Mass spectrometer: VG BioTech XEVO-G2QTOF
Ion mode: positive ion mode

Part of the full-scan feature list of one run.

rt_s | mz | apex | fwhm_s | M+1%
272 | 135.117 | 2.8e2 | 10 | -
272 | 576.288 | 2.5e2 | 9 | 49
272 | 121.101 | 2.3e2 | 8 | -
272 | 622.259 | 2.3e2 | 14 | -
272 | 510.182 | 2.0e2 | 7 | -
272 | 193.160 | 1.9e2 | 8 | -
272 | 772.194 | 1.7e2 | 9 | -
272 | 618.232 | 1.2e2 | 14 | -
274 | 625.165 | 4.1e2 | 10 | -
274 | 372.219 | 2.7e2 | 7 | -
274 | 225.595 | 2.4e2 | 5 | -
274 | 779.272 | 2.1e2 | 11 | -
274 | 607.283 | 1.7e2 | 11 | -
274 | 644.173 | 1.2e2 | 8 | -
275 | 606.246 | 3.8e2 | 7 | -
275 | 527.186 | 3.8e2 | 5 | -
275 | 835.260 | 2.0e2 | 20 | -
275 | 535.095 | 2.0e2 | 9 | -
275 | 164.041 | 1.6e2 | 9 | -
276 | 546.208 | 3.5e2 | 5 | -
276 | 660.242 | 2.6e2 | 8 | -
276 | 169.975 | 1.8e2 | 9 | -
276 | 661.227 | 2.0e2 | 3 | -
276 | 656.368 | 1.9e2 | 6 | -
276 | 608.282 | 1.8e2 | 12 | -
277 | 646.255 | 2.4e2 | 8 | -
277 | 607.263 | 1.8e2 | 16 | -
277 | 186.958 | 1.7e2 | 15 | -
277 | 153.129 | 1.5e2 | 31 | -
277 | 159.115 | 1.3e2 | 20 | -
277 | 149.929 | 1.3e2 | 14 | -
278 | 171.991 | 2.0e2 | 4 | -
278 | 665.381 | 2.0e2 | 8 | -
278 | 576.267 | 1.6e2 | 13 | -
279 | 778.271 | 4.0e2 | 8 | -
279 | 778.245 | 3.7e2 | 7 | -
279 | 233.188 | 2.0e2 | 6 | -
280 | 491.176 | 3.9e2 | 7 | -
280 | 652.254 | 1.8e2 | 7 | -
280 | 1279.384 | 1.8e2 | 8 | -
281 | 660.250 | 1.7e2 | 5 | -
281 | 154.991 | 1.3e2 | 9 | -
283 | 642.234 | 2.6e2 | 9 | -
283 | 201.166 | 2.6e2 | 15 | -
283 | 836.298 | 1.7e2 | 8 | -
284 | 630.267 | 4.0e2 | 8 | -
284 | 688.213 | 3.6e2 | 7 | -
284 | 628.257 | 3.4e2 | 8 | -
284 | 201.162 | 2.9e2 | 9 | -
284 | 175.148 | 2.3e2 | 12 | -
284 | 427.234 | 1.9e2 | 3 | -
284 | 417.156 | 1.9e2 | 10 | -
284 | 583.221 | 1.5e2 | 10 | -
284 | 177.162 | 1.4e2 | 8 | -
285 | 219.173 | 4.0e2 | 8 | -
285 | 788.293 | 2.6e2 | 7 | -
285 | 207.060 | 1.8e2 | 11 | -
287 | 706.228 | 2.5e2 | 7 | -
287 | 235.173 | 1.9e2 | 7 | -
288 | 576.266 | 3.3e2 | 4 | -
288 | 805.315 | 2.9e2 | 8 | -
288 | 247.168 | 2.6e2 | 8 | -
288 | 125.096 | 1.3e2 | 21 | -
288 | 511.184 | 1.1e2 | 11 | -
289 | 777.290 | 1.7e2 | 8 | -
289 | 644.267 | 1.1e2 | 11 | -
289 | 679.267 | 1.1e2 | 8 | -
290 | 762.282 | 3.4e2 | 7 | 56
290 | 112.018 | 2.1e2 | 26 | -
290 | 602.257 | 1.7e2 | 8 | -
290 | 128.949 | 1.6e2 | 15 | -
291 | 678.245 | 3.8e2 | 6 | -
291 | 543.179 | 1.9e2 | 9 | -
291 | 181.122 | 1.3e2 | 11 | -
291 | 181.124 | 3.1e2 | 5 | -
291 | 643.249 | 1.7e2 | 17 | -
292 | 778.280 | 2.8e2 | 11 | -
292 | 237.182 | 1.6e2 | 10 | -
292 | 182.985 | 1.3e2 | 12 | -
292 | 679.238 | 1.2e2 | 7 | -
292 | 171.991 | 1.2e2 | 14 | -
294 | 1208.363 | 3.9e2 | 6 | -
294 | 787.296 | 3.8e2 | 8 | 67
294 | 323.258 | 2.2e2 | 10 | -
294 | 163.036 | 2.2e2 | 8 | -
295 | 455.193 | 1.3e2 | 11 | -
297 | 137.095 | 4.1e2 | 4 | -
297 | 503.270 | 3.9e2 | 3 | -
297 | 325.115 | 3.5e2 | 8 | -
297 | 502.280 | 3.5e2 | 5 | -
297 | 321.239 | 2.1e2 | 5 | -
297 | 127.039 | 1.9e2 | 20 | -
297 | 441.209 | 1.9e2 | 4 | -
297 | 526.283 | 1.7e2 | 4 | -
297 | 153.092 | 1.6e2 | 10 | -
297 | 145.047 | 1.5e2 | 4 | -
297 | 497.171 | 1.3e2 | 8 | -
298 | 157.122 | 4.0e2 | 3 | -
298 | 622.254 | 2.9e2 | 8 | -
298 | 422.197 | 2.9e2 | 3 | -
